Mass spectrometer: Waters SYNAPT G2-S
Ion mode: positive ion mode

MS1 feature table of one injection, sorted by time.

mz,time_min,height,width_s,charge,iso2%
277.101,24.35,2.0e2,30,-,-
781.151,24.37,3.4e2,10,-,-
226.177,24.39,6.1e2,9,-,-
209.152,24.39,3.8e2,9,-,-
418.236,24.39,3.4e2,9,-,-
111.090,24.39,2.9e2,14,-,-
570.585,24.40,4.0e2,7,-,-
474.463,24.40,2.3e2,7,-,-
360.953,24.44,3.2e2,12,-,-
631.110,24.44,2.1e2,9,-,-
708.117,24.45,3.5e2,13,-,-
504.101,24.45,2.9e2,15,-,-
149.024,24.45,2.0e2,12,-,-
802.248,24.48,2.6e2,12,-,-
356.067,24.50,3.5e2,21,-,-
500.480,24.50,2.4e2,10,-,-
663.448,24.50,2.4e2,20,-,-
376.350,24.50,2.3e2,16,-,-
530.521,24.52,3.9e2,52,-,-
230.137,24.52,2.3e2,16,-,-
613.185,24.52,2.0e2,10,-,-
158.011,24.53,5.0e2,15,-,-
503.103,24.53,2.5e2,15,-,-
409.176,24.53,2.1e2,18,-,-
373.181,24.53,1.9e2,26,-,-
217.102,24.55,3.6e2,24,-,-
145.026,24.55,3.4e2,11,-,-
144.926,24.55,2.2e2,6,-,-
631.104,24.57,3.8e2,12,-,-
681.486,24.57,2.4e2,13,-,-
688.180,24.60,2.3e2,6,-,-
227.004,24.62,2.9e2,5,-,-
241.987,24.62,2.3e2,31,-,-
709.121,24.62,2.1e2,8,-,-
285.327,24.64,4.1e2,14,-,-
266.998,24.64,3.1e2,7,-,-
528.500,24.64,3.0e2,5,-,-
343.012,24.64,2.1e2,10,-,-
709.115,24.64,2.0e2,15,-,-
165.111,24.65,2.2e2,14,-,-
125.026,24.67,4.8e2,11,-,-
659.472,24.67,2.3e2,26,-,-
327.378,24.67,1.9e2,20,-,-
403.408,24.71,1.9e2,40,-,-
502.491,24.72,3.0e2,8,-,-
837.218,24.75,2.7e2,9,-,-
285.039,24.75,2.1e2,6,-,-
332.304,24.75,2.1e2,8,-,-
143.040,24.79,3.4e2,13,-,-
348.324,24.79,2.2e2,14,-,-
253.045,24.79,2.1e2,15,-,-
632.105,24.79,1.9e2,27,-,-
530.521,24.82,4.3e2,13,-,-
614.177,24.82,2.4e2,10,-,-
402.096,24.84,2.5e2,8,-,-
416.033,24.87,2.9e2,6,-,-
198.974,24.87,1.9e2,10,-,-
246.998,24.87,1.9e2,10,-,-
